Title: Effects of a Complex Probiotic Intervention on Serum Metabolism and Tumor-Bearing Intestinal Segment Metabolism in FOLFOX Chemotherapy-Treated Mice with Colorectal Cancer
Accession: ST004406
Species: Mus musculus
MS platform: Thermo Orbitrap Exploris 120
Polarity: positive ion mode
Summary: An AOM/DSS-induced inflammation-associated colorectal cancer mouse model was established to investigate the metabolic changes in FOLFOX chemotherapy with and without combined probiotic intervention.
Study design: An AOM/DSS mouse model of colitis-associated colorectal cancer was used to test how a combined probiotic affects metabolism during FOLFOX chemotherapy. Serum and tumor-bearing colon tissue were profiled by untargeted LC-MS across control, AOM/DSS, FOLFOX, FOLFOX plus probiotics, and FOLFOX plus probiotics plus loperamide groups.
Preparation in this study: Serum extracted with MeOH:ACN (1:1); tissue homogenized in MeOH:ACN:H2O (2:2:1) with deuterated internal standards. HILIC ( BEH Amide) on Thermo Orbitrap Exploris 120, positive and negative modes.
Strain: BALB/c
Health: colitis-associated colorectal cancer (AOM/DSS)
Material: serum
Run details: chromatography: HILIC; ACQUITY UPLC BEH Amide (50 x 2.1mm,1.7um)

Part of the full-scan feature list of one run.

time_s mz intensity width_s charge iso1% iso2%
172 188.082 1.6e5 18 - - -
172 95.060 1.6e5 3 - - -
172 84.044 1.5e5 16 - - -
173 126.017 9.9e5 3 - - -
173 126.016 8.4e5 3 - - -
173 127.021 7.9e5 3 - - -
173 156.077 7.5e5 7 - - -
173 126.029 6.1e5 2 - - -
173 1023.105 4.9e5 3 1 35 39
173 204.995 4.5e5 7 - - -
173 656.046 4.4e5 5 - - -
173 218.092 3.8e5 13 - - -
173 127.019 3.4e5 3 - - -
173 895.084 3.3e5 4 - - -
173 782.060 2.7e5 4 2 62 -
173 1021.094 2.6e5 3 - - -
173 541.016 2.6e5 4 - - -
173 237.087 2.0e5 5 - - -
173 234.087 1.8e5 11 - - -
173 246.022 1.6e5 7 - - -
173 887.098 1.6e5 3 - - -
173 594.039 1.6e5 5 - - -
173 888.095 1.6e5 3 - - -
173 112.050 1.5e5 14 - - -
173 833.073 1.5e5 3 - - -
173 129.102 1.5e5 19 - - -
173 656.547 1.4e5 4 - - -
173 1039.077 1.4e5 3 - - -
173 223.006 1.4e5 7 - - -
173 1032.089 1.3e5 3 - - -
173 777.067 1.3e5 3 - - -
173 968.584 1.2e5 3 - - -
173 235.071 1.2e5 3 - - -
173 771.564 9.5e4 3 - - -
173 188.176 9.1e4 16 - - -
173 1020.596 8.6e4 3 - - -
173 773.077 2.9e6 4 1 22 31
173 127.025 2.6e6 3 - - -
173 523.048 2.4e6 4 1 16 16
173 751.095 2.2e6 3 1 20 30
173 376.051 1.9e6 3 - - -
173 163.978 1.9e6 4 - - -
173 398.033 1.9e6 3 - - -
173 89.035 1.5e6 14 - - -
173 876.110 1.5e6 3 1 30 36
173 108.011 1.4e6 3 - - -
173 126.028 1.1e6 3 - - -
173 539.018 9.0e5 5 - - -
173 648.062 8.0e5 5 1 46 18
173 585.555 7.8e5 3 1 50 -
173 1018.152 7.1e5 3 - - -
173 128.026 7.0e5 3 - - -
173 593.539 6.0e5 5 1 54 -
173 697.101 5.1e5 3 1 48 -
173 768.121 4.8e5 3 1 62 -
173 126.027 4.6e5 4 - - -
173 718.555 4.4e5 4 1 68 -
173 688.588 4.0e5 3 1 64 -
173 710.569 3.9e5 4 - - -
173 126.014 3.4e5 3 - - -
173 657.045 3.3e5 5 - - -
173 896.082 3.1e5 4 1 73 92
173 781.062 3.0e5 4 2 48 -
173 145.097 2.9e5 5 - - -
173 255.134 2.8e5 5 - - -
173 273.018 2.7e5 3 - - -
173 236.103 2.6e5 7 - - -
173 586.056 2.5e5 3 - - -
173 958.587 2.5e5 3 - - -
173 237.123 2.3e5 3 - - -
173 378.046 2.2e5 3 - - -
173 835.582 2.2e5 3 1 56 -
173 703.574 2.2e5 7 - - -
173 824.591 2.1e5 3 2 59 -
173 843.569 2.0e5 3 1 71 -
173 150.000 2.0e5 3 - - -
173 1020.092 2.0e5 3 - - -
173 331.137 1.9e5 4 - - -
173 146.980 1.8e5 10 - - -
173 219.076 1.8e5 6 - - -
173 895.579 1.7e5 3 1 59 -
173 906.077 1.7e5 3 1 73 -
173 960.595 1.6e5 3 - - -
173 950.604 1.5e5 3 - - -
173 170.092 1.4e5 14 - - -
173 711.069 1.4e5 3 - - -
173 969.583 1.3e5 3 - - -
173 92.017 1.1e5 10 - - -
173 309.166 9.7e4 10 - - -
174 143.118 9.7e5 3 - - -
174 645.055 8.3e5 5 1 50 -
174 707.562 5.8e5 4 1 59 -
174 770.069 4.5e5 4 1 76 38
174 249.098 3.5e5 6 - - -
174 699.576 3.5e5 4 2 47 -
174 832.577 3.2e5 4 1 83 -
174 126.091 2.9e5 3 - - -
174 266.074 2.6e5 4 - - -
174 762.083 2.6e5 3 1 74 -
174 700.575 2.5e5 4 - - -
174 274.165 2.4e5 3 - - -
174 957.591 2.0e5 3 - - -
174 190.082 1.9e5 4 - - -
174 266.054 1.8e5 7 - - -
174 163.050 1.3e5 18 - - -
174 139.061 9.3e4 7 - - -
175 582.547 1.3e6 5 1 47 -
175 180.087 1.2e6 5 - - -
175 457.532 1.0e6 3 1 40 -
175 171.076 9.1e5 4 - - -
175 520.039 7.6e5 5 2 37 -
175 276.155 6.4e5 2 - - -
175 160.097 6.0e5 5 - - -
175 574.559 5.6e5 5 - - -
175 162.076 5.6e5 10 - - -
175 789.046 5.4e5 5 1 27 32
175 298.138 4.4e5 3 - - -
175 583.048 3.9e5 4 1 41 -
175 575.557 3.6e5 4 - - -
175 521.038 3.6e5 5 - - -
175 914.060 3.5e5 5 1 36 43
175 637.070 3.4e5 4 - - -
175 168.044 3.4e5 3 - - -
175 645.555 3.1e5 4 1 54 -
175 404.510 3.1e5 4 - - -
175 250.080 3.0e5 5 - - -
175 352.129 2.9e5 4 - - -
175 168.066 2.8e5 3 - - -
175 458.033 2.6e5 3 - - -
175 183.076 2.6e5 8 - - -
175 152.071 2.5e5 4 - - -
175 708.062 2.4e5 4 1 71 -
175 227.103 2.0e5 6 - - -
175 144.066 2.0e5 17 - - -
175 88.039 1.4e5 3 - - -
175 114.055 1.1e5 21 - - -
175 262.551 2.8e6 3 - - -
175 106.086 2.7e6 3 1 5 -
175 398.021 2.6e6 3 1 21 22
175 147.113 2.3e6 11 - - -
175 524.096 1.8e6 3 1 16 -
175 332.517 1.4e6 3 - - -
175 290.076 1.4e6 3 - - -
175 397.021 1.3e6 3 - - -
175 453.070 1.2e6 3 1 35 -
175 383.116 1.2e6 4 1 15 -
175 396.524 1.2e6 3 - - -
175 198.097 1.0e6 3 - - -
175 579.082 8.2e5 3 - - -
175 172.520 7.6e5 3 - - -
175 288.983 6.7e5 3 - - -
175 664.030 5.8e5 5 1 35 30
175 116.071 5.3e5 13 - - -
175 271.008 5.0e5 3 - - -
175 324.529 4.7e5 2 - - -
175 244.108 4.1e5 9 - - -
175 276.101 4.1e5 3 - - -
175 270.511 3.1e5 2 - - -
175 330.010 3.0e5 7 - - -
175 531.027 2.9e5 2 1 47 -
175 406.011 2.9e5 3 - - -
175 601.522 2.8e5 3 - - -
175 99.092 2.3e5 17 - - -
175 160.037 2.2e5 3 - - -
175 145.050 2.1e5 3 - - -
175 273.006 1.9e5 5 - - -
175 130.050 1.9e5 7 - - -
175 286.108 1.9e5 4 - - -
175 726.537 1.8e5 5 1 67 -
175 306.994 1.5e5 5 - - -
175 178.071 1.4e5 10 - - -
175 140.068 1.2e5 3 - - -
176 200.044 1.7e6 3 - - -
176 328.055 1.7e6 3 1 20 15
176 390.106 1.4e6 5 - - -
176 462.077 1.2e6 3 - - -
176 282.013 1.1e6 3 - - -
176 459.103 2.2e5 3 - - -
176 393.106 1.8e5 5 - - -
176 158.996 1.5e5 4 - - -
176 202.108 1.5e5 3 - - -
176 399.080 1.4e5 3 - - -
176 189.018 1.2e5 6 - - -
176 280.042 9.8e4 3 - - -
176 90.055 9.1e4 7 - - -
177 148.097 2.7e6 3 1 7 -
177 406.079 1.2e6 14 - - -
177 243.095 6.0e5 2 - - -
177 263.074 4.4e5 5 - - -
177 74.024 4.2e5 3 - - -
177 153.088 2.6e5 8 - - -
177 307.026 2.6e5 4 - - -
177 168.077 2.3e5 10 - - -
177 302.085 1.9e5 5 - - -
177 595.126 1.5e5 3 - - -
177 579.151 1.2e5 3 - - -
177 330.098 1.1e5 5 - - -
177 184.003 1.1e5 3 - - -
177 323.000 9.1e4 3 - - -
177 266.173 8.6e4 3 - - -
177 360.127 7.0e4 3 - - -
177 87.055 6.8e4 4 - - -
178 101.071 3.1e5 10 - - -
178 349.073 2.0e5 3 - - -
178 169.986 1.8e5 3 - - -
178 232.118 1.7e5 15 - - -
178 202.069 1.3e5 13 - - -
178 185.960 1.3e5 3 - - -
178 241.093 1.0e5 3 - - -
178 279.048 1.0e5 3 - - -
178 230.063 9.9e4 3 - - -
178 128.082 7.7e4 4 - - -
178 140.118 7.7e4 4 - - -
178 346.072 7.6e4 3 - - -
178 203.150 7.2e4 3 - - -
178 138.103 7.1e4 3 - - -
178 501.199 6.0e4 3 - - -
178 174.074 5.5e4 3 - - -
178 347.150 5.5e4 3 - - -
178 127.098 9.5e5 17 - - -
178 102.037 4.8e5 12 - - -
178 262.165 4.5e5 4 - - -
178 269.111 4.1e5 3 - - -
178 169.058 4.0e5 3 - - -
178 146.081 3.5e5 3 - - -
178 184.090 2.4e5 4 - - -
178 145.134 2.1e5 3 - - -
178 378.129 2.1e5 3 - - -
178 285.085 2.0e5 3 - - -
178 379.064 1.9e5 5 - - -
178 318.059 1.7e5 4 - - -
178 234.027 1.5e5 3 - - -
178 302.063 1.0e5 6 - - -
178 80.049 9.7e4 3 - - -
178 158.973 9.6e4 6 - - -
178 73.078 8.7e4 3 - - -
178 225.207 8.5e4 6 - - -
178 171.113 7.6e4 3 - - -
178 126.066 6.8e4 3 - - -
178 170.129 6.2e4 3 - - -
178 122.044 6.1e4 3 - - -
179 120.102 1.6e6 3 1 9 -
179 188.128 1.4e6 3 - - -
179 162.112 1.2e6 3 - - -
179 130.098 6.8e5 18 - - -
179 356.147 4.0e5 4 - - -
179 446.136 3.4e5 3 - - -
179 216.054 3.4e5 3 - - -
179 196.023 2.9e5 4 - - -
179 200.023 2.8e5 6 - - -
179 189.160 1.9e5 16 - - -
179 232.154 1.4e5 3 - - -
179 126.990 1.4e5 3 - - -
179 142.086 1.4e5 16 - - -
179 332.134 1.2e5 3 - - -
179 183.085 1.2e5 3 - - -
179 309.138 1.2e5 3 - - -
179 497.320 1.1e5 4 - - -
179 473.135 1.0e5 3 - - -
179 172.097 1.0e5 3 - - -
179 141.005 8.9e4 5 - - -
179 180.979 8.7e4 3 - - -
179 786.601 7.3e4 3 - - -
179 182.032 7.3e4 4 - - -
179 158.165 6.9e4 3 - - -
179 228.196 6.5e4 3 - - -
179 157.975 6.1e4 3 - - -
179 290.269 5.4e4 3 - - -
180 293.063 1.3e6 3 - - -
180 144.102 1.1e6 3 - - -
180 375.099 7.4e5 4 1 15 -
180 402.098 2.9e5 5 - - -
180 199.059 2.3e5 3 - - -
180 200.068 1.9e5 3 - - -
180 304.061 1.7e5 4 - - -
180 380.256 1.6e5 19 - - -
180 197.140 1.3e5 5 - - -
180 331.061 9.7e4 3 - - -
180 116.986 9.3e4 5 - - -
180 166.051 7.0e4 3 - - -
180 241.155 1.5e6 3 - - -
180 318.191 1.1e6 2 - - -
180 281.090 9.2e4 3 - - -
181 267.110 1.8e6 3 - - -
181 279.110 1.8e6 3 - - -
181 156.042 6.8e5 6 - - -
181 182.081 4.9e5 3 - - -
181 196.952 2.7e5 9 - - -
181 249.964 2.0e5 4 - - -
181 145.050 1.5e5 3 - - -
181 387.877 1.2e5 5 - - -
182 389.952 1.4e6 4 1 12 28
182 294.929 1.2e6 7 - - -
182 392.906 1.2e6 5 1 9 23
182 218.943 9.3e5 5 - - -
182 291.975 8.6e5 5 - - -
182 166.951 5.6e5 5 - - -
182 376.929 5.2e5 5 1 20 34
182 278.952 5.1e5 7 1 18 28
182 585.909 4.6e5 2 - - -
182 347.941 3.6e5 3 - - -
182 429.887 3.6e5 4 - - -
182 201.934 2.8e5 5 - - -
182 520.036 2.5e5 3 - - -
182 225.970 2.4e5 5 - - -
182 257.993 2.0e5 4 - - -
182 293.973 2.0e5 4 - - -
182 474.906 2.0e5 5 - - -
182 182.058 1.6e5 2 - - -
182 296.927 1.6e5 7 - - -
182 220.941 1.6e5 5 - - -
182 634.742 1.3e5 4 - - -
182 375.804 1.2e5 4 - - -
182 314.845 1.2e5 6 - - -
182 494.767 7.7e4 4 - - -
182 724.803 2.7e6 3 1 23 -
182 764.738 2.6e6 3 1 24 -
182 486.838 2.2e6 3 1 9 45
182 96.928 2.2e6 4 - - -
182 192.907 1.6e6 3 - - -
182 330.819 1.5e6 5 - - -
182 316.920 1.4e6 5 1 8 20
182 862.715 1.4e6 2 - - -
182 584.815 1.4e6 3 - - -
182 635.986 1.3e6 3 - - -
182 336.890 1.2e6 3 - - -
182 628.801 1.2e6 3 1 30 -
182 180.872 8.8e5 5 - - -
182 414.897 8.0e5 3 - - -
182 512.874 7.4e5 3 - - -
182 591.052 7.2e5 3 - - -
182 804.673 7.1e5 3 - - -
182 586.813 7.1e5 3 - - -
182 624.750 6.6e5 3 - - -
182 806.652 6.6e5 3 - - -
182 668.737 6.2e5 3 1 33 -
182 139.915 6.0e5 5 - - -
182 530.826 5.9e5 3 1 48 -
182 238.913 5.8e5 3 - - -
182 487.929 5.5e5 3 - - -
182 474.803 5.1e5 3 - - -
182 964.663 5.1e5 3 - - -
182 610.851 5.0e5 3 - - -
182 866.694 4.6e5 3 - - -
182 570.761 4.5e5 4 1 39 -
182 490.884 4.5e5 5 - - -
182 434.867 4.4e5 3 - - -
182 632.787 3.9e5 3 - - -
182 256.982 3.9e5 3 - - -
182 376.825 3.8e5 3 - - -
182 610.721 3.6e5 3 - - -
182 194.905 3.6e5 3 - - -
182 388.861 3.5e5 3 - - -
182 722.728 3.4e5 3 - - -
182 237.892 3.4e5 4 - - -
182 454.833 3.4e5 4 - - -
182 588.861 3.2e5 3 - - -
182 552.810 3.0e5 3 - - -
182 334.872 2.8e5 3 - - -
182 650.786 2.7e5 3 - - -
182 473.782 2.6e5 3 - - -
182 356.855 2.6e5 4 - - -
182 514.872 2.5e5 3 - - -
182 489.928 2.2e5 3 - - -
182 416.895 2.2e5 3 - - -
182 220.901 2.0e5 3 - - -
182 492.881 1.8e5 3 - - -
182 587.906 1.7e5 3 - - -
182 77.927 1.7e5 3 - - -
182 362.905 1.6e5 3 - - -
182 456.830 1.5e5 3 - - -
182 728.764 1.4e5 3 - - -
182 293.859 1.4e5 3 - - -
182 432.792 1.2e5 3 - - -
182 312.902 1.2e5 5 - - -
182 554.809 1.1e5 3 - - -
182 313.900 1.1e5 6 - - -
182 572.883 1.0e5 4 - - -
182 141.913 9.9e4 5 - - -
183 583.891 2.3e6 3 - - -
183 289.959 2.2e6 3 - - -
183 485.913 2.1e6 3 - - -
183 681.867 1.8e6 3 - - -
183 395.098 1.8e6 3 1 16 17
183 428.796 1.6e6 4 - - -
183 112.896 1.2e6 3 - - -
183 532.846 1.0e6 3 - - -
183 608.719 9.7e5 3 - - -
183 427.872 9.5e5 3 - - -
183 205.998 9.3e5 3 - - -
183 472.785 8.6e5 4 - - -
183 493.075 8.5e5 3 1 19 -
183 345.926 7.8e5 3 - - -
183 525.849 6.8e5 3 - - -
183 526.773 6.7e5 3 - - -
183 630.783 6.5e5 3 - - -
183 487.912 6.4e5 3 - - -
183 768.704 6.1e5 3 - - -
183 130.086 6.1e5 4 - - -
183 706.695 5.8e5 3 - - -
